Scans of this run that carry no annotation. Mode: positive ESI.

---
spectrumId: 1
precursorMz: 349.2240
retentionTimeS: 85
mz_values: [79.0579, 91.0596, 103.0581, 105.0729, 115.0605, 117.0754, 119.0907, 127.0551, 128.0676, 129.0749, 130.0822, 141.0758, 142.0835, 143.0901, 145.1054, 152.0678, 153.0743, 154.0830, 155.0908, 156.0945, 157.1074, 165.0736, 166.0814, 167.0905, 168.0945, 169.1060, 178.0844, 179.0902, 181.1069, 183.1250, 193.1086, 194.1128, 195.1219, 209.1388, 219.1247, 223.1522]
intensity_values: [35, 71, 22, 38, 50, 45, 19, 24, 82, 87, 30, 42, 45, 37, 24, 36, 48, 38, 100, 36, 31, 51, 57, 93, 29, 58, 36, 54, 41, 21, 44, 22, 57, 40, 20, 20]

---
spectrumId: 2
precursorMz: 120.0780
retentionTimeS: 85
mz_values: [77.0430, 78.0037, 79.0560, 80.0517, 91.0604, 92.0601, 97.0753, 103.0591, 104.0616, 118.0723]
intensity_values: [100, 7, 7, 7, 24, 8, 6, 19, 5, 5]

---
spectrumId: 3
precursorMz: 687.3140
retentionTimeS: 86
mz_values: [141.0191, 203.0558, 224.7629, 239.0940, 303.0799, 363.2050, 389.2153, 389.2343, 390.2255, 391.2358, 407.2303, 408.2312, 527.1682, 569.2888, 570.2867, 571.3014, 669.3157, 687.3071]
intensity_values: [20, 11, 5, 5, 22, 7, 15, 5, 4, 19, 50, 4, 4, 100, 41, 8, 5, 9]

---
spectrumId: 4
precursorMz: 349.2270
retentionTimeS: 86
mz_values: [77.0440, 79.0586, 91.0566, 105.0732, 115.0587, 117.0739, 119.0909, 128.0644, 129.0746, 130.0802, 131.0888, 141.0745, 142.0820, 143.0875, 144.0969, 152.0674, 153.0745, 154.0799, 155.0900, 157.1048, 165.0755, 166.0837, 167.0909, 168.0936, 169.1073, 178.0845, 179.0913, 181.1048, 182.1111, 183.1224, 193.1050, 195.1225, 204.0972, 205.1086, 207.1198, 209.1399]
intensity_values: [30, 25, 51, 37, 39, 31, 20, 56, 76, 22, 22, 85, 23, 25, 15, 31, 31, 37, 100, 22, 61, 42, 87, 20, 40, 27, 50, 43, 24, 21, 22, 24, 16, 15, 36, 27]

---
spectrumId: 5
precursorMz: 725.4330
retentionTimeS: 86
mz_values: [70.0682, 84.0845, 91.0574, 105.0725, 115.0906, 121.0691, 122.0658, 133.1029, 136.0814, 136.1130, 142.1300, 145.1062, 146.1003, 157.1057, 160.0813, 164.1144, 174.0954, 182.1204, 183.1245, 183.1550, 197.0992, 209.1398, 223.1512, 225.1310, 225.1692, 229.1552, 241.1904, 244.1262, 249.1636, 251.1529, 252.1483, 253.1630, 254.1626, 269.1879, 304.1747, 449.2923]
intensity_values: [62, 21, 25, 32, 31, 23, 34, 21, 100, 28, 26, 27, 25, 22, 36, 29, 40, 87, 44, 32, 21, 25, 22, 27, 34, 24, 22, 23, 23, 41, 23, 39, 28, 24, 22, 28]

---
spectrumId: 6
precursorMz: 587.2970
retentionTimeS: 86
mz_values: [128.0634, 136.0650, 147.0470, 152.0648, 203.0607, 217.1308, 241.0883, 243.1066, 259.0977, 310.1094, 313.1857, 314.1897, 389.2155, 407.2308, 408.2301, 409.2434, 410.2455, 421.1573, 422.1415, 422.1745, 425.2399, 426.2400, 587.2960]
intensity_values: [1, 2, 3, 2, 6, 4, 6, 7, 5, 1, 27, 3, 1, 22, 9, 20, 2, 30, 3, 2, 7, 3, 100]

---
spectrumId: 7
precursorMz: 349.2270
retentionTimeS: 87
mz_values: [77.0428, 79.0586, 91.0587, 95.0882, 105.0744, 115.0590, 117.0748, 127.0565, 128.0663, 129.0743, 130.0833, 131.0902, 141.0745, 142.0823, 143.0897, 153.0752, 154.0830, 155.0892, 156.0943, 157.1066, 165.0750, 166.0822, 167.0900, 168.0964, 169.1077, 170.1103, 178.0834, 179.0909, 181.1055, 191.0889, 192.0979, 193.1077, 195.1263, 207.1229, 209.1395, 223.1547]
intensity_values: [16, 13, 48, 18, 37, 29, 46, 14, 72, 57, 12, 15, 68, 25, 25, 46, 34, 58, 22, 17, 51, 56, 100, 39, 22, 13, 22, 46, 45, 15, 15, 20, 13, 31, 18, 12]

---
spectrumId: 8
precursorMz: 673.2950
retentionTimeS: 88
mz_values: [203.0592, 389.2231, 391.2347, 569.2843, 570.2882, 571.2910]
intensity_values: [10, 14, 5, 100, 29, 9]

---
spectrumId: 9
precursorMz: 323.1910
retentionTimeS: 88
mz_values: [67.0580, 69.0734, 77.0452, 93.0708, 97.0819, 105.0750, 108.0847, 112.0785, 115.0592, 119.0789, 119.0920, 123.0953, 126.0982, 126.9857, 130.0751, 131.0534, 136.0109, 137.0747, 142.0788, 145.1059, 147.0672, 156.0680, 157.1040, 165.0788, 165.1403, 178.0877, 181.0925, 182.1109, 184.0640, 187.1256, 192.0751, 198.9356, 207.8838, 211.1510, 220.1264, 227.1256]
intensity_values: [18, 19, 30, 44, 100, 29, 16, 21, 23, 20, 21, 18, 20, 28, 18, 17, 18, 18, 22, 25, 16, 29, 50, 17, 17, 16, 18, 26, 17, 19, 17, 16, 45, 42, 32, 18]

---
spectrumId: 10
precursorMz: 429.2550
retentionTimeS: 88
mz_values: [86.1011, 95.0861, 97.0801, 103.0590, 105.0734, 117.0643, 118.0699, 120.0834, 123.0844, 126.0973, 130.0704, 133.0744, 146.0661, 159.0971, 165.0207, 169.0897, 183.1191, 185.0739, 191.2159, 194.0624, 196.1214, 199.1270, 203.0606, 215.1538, 221.1636, 234.1455, 245.1368, 246.1389, 253.0260, 256.1814, 257.1156, 273.1664, 279.0759, 296.1381, 301.1651, 325.1626]
intensity_values: [18, 29, 18, 17, 12, 12, 31, 14, 12, 18, 13, 15, 39, 27, 12, 13, 17, 12, 17, 12, 13, 15, 14, 12, 19, 13, 100, 13, 16, 14, 23, 19, 14, 12, 17, 22]

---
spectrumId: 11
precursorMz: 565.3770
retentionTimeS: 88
mz_values: [70.0661, 81.0758, 91.0607, 93.0715, 94.0722, 105.0729, 107.0826, 119.0902, 120.0889, 122.0642, 128.0658, 131.0900, 136.1183, 155.0936, 157.1044, 159.1216, 164.1105, 169.1088, 174.0954, 181.1044, 182.1217, 183.1219, 185.1006, 188.1135, 195.1195, 199.1164, 207.1147, 209.1365, 210.1082, 224.1125, 235.1538, 253.1629, 255.1465, 260.1308, 286.1497, 521.3420]
intensity_values: [47, 24, 41, 33, 26, 40, 36, 32, 20, 21, 21, 27, 27, 49, 39, 26, 22, 23, 34, 27, 100, 31, 25, 37, 36, 24, 28, 46, 28, 29, 25, 39, 22, 22, 22, 35]

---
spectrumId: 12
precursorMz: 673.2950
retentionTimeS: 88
mz_values: [86.0994, 203.0579, 389.2148, 391.2362, 407.2324, 569.2862, 570.2884, 571.2997]
intensity_values: [5, 8, 13, 4, 7, 100, 29, 6]
